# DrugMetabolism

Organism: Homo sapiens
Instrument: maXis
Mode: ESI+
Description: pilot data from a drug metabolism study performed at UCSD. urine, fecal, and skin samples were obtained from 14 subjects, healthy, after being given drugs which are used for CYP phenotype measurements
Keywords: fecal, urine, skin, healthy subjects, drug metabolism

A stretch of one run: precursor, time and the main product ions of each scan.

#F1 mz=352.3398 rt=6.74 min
{"peakList": [[75.023,11],[80.946,19],[87.061,15],[97.100,11],[99.063,11],[115.967,10],[138.908,10],[147.126,11],[164.124,11],[231.214,16],[316.204,15],[329.321,100],[330.331,25],[352.339,47]]}

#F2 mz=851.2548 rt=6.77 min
{"peakList": [[223.062,21],[266.998,40],[281.054,31],[299.060,32],[299.086,19],[355.071,100],[356.070,36],[371.101,95],[372.100,72],[373.087,22],[445.121,31],[446.126,25],[448.112,17],[503.105,19]]}

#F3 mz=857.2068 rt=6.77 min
{"peakList": [[207.027,8],[224.063,6],[292.199,7],[319.152,6],[320.908,8],[355.073,9],[369.804,7],[371.099,12],[374.098,21],[398.805,8],[595.396,7],[820.752,7],[855.213,100],[857.217,42]]}

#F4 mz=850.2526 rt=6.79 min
{"peakList": [[223.068,47],[267.000,13],[281.054,17],[297.084,22],[299.061,25],[355.068,59],[356.063,17],[357.068,26],[359.023,19],[371.100,100],[372.104,47],[415.039,13],[429.084,26],[445.112,15]]}

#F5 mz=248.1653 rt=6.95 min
{"peakList": [[80.948,44],[124.087,100],[148.083,11],[165.119,6],[165.172,3],[189.115,6],[231.087,5],[248.165,5]]}

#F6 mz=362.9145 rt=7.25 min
{"peakList": [[80.947,100],[82.944,9],[90.975,50],[107.966,15],[129.986,9],[158.964,46],[196.863,16],[206.901,11],[208.911,10],[226.950,61],[296.860,11],[361.148,90],[361.233,49],[361.273,11]]}

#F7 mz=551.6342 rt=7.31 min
{"peakList": [[80.947,44],[160.903,13],[179.960,14],[190.898,17],[196.867,14],[201.012,13],[208.886,22],[224.874,13],[299.357,18],[345.867,15],[384.872,14],[411.222,16],[549.347,21],[551.637,100]]}

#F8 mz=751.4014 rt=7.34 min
{"peakList": [[173.132,10],[218.921,18],[221.922,11],[226.948,11],[391.780,11],[573.421,12],[694.365,11],[695.375,11],[709.264,11],[709.386,100],[710.391,75],[711.381,82],[712.378,34],[748.578,16]]}

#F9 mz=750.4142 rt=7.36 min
{"peakList": [[216.925,11],[226.948,11],[288.912,10],[317.044,10],[331.150,17],[471.150,13],[693.346,18],[695.373,11],[708.936,14],[709.374,100],[710.388,64],[711.377,54],[712.390,24],[713.361,12]]}

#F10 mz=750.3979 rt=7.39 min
{"peakList": [[96.921,9],[191.174,11],[216.930,10],[251.085,15],[317.050,9],[428.833,10],[458.793,10],[660.878,10],[693.349,10],[709.381,100],[710.386,36],[711.385,61],[712.377,37],[750.403,10]]}

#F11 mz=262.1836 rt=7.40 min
{"peakList": [[133.060,8],[134.999,11],[164.109,9],[204.104,11],[262.182,100]]}

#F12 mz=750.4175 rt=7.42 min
{"peakList": [[210.873,8],[315.954,9],[331.146,10],[331.169,10],[387.210,10],[496.813,8],[615.394,8],[693.344,12],[695.344,9],[709.310,11],[709.383,100],[710.388,48],[711.385,44],[712.387,24]]}

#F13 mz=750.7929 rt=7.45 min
{"peakList": [[154.972,11],[158.961,11],[216.923,20],[226.951,25],[471.172,15],[488.872,15],[548.797,12],[681.563,11],[693.346,15],[695.361,36],[709.383,100],[710.374,24],[711.383,48],[712.386,20]]}

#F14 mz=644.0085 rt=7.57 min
{"peakList": [[214.922,12],[216.853,6],[303.017,6],[393.874,7],[410.836,5],[488.228,9],[492.212,5],[510.775,7],[535.671,7],[544.197,6],[550.185,7],[576.233,6],[581.773,6],[644.012,100]]}

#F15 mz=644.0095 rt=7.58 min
{"peakList": [[82.072,8],[247.773,10],[371.449,8],[404.182,8],[448.777,8],[474.769,8],[533.144,8],[540.020,9],[556.820,8],[559.611,12],[570.656,10],[570.963,9],[584.693,10],[644.013,100]]}

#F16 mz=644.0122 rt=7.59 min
{"peakList": [[209.984,8],[232.926,7],[268.946,8],[463.991,7],[554.745,7],[567.721,12],[573.678,6],[579.190,7],[587.737,7],[595.046,9],[600.686,6],[622.039,6],[642.158,7],[644.006,100]]}
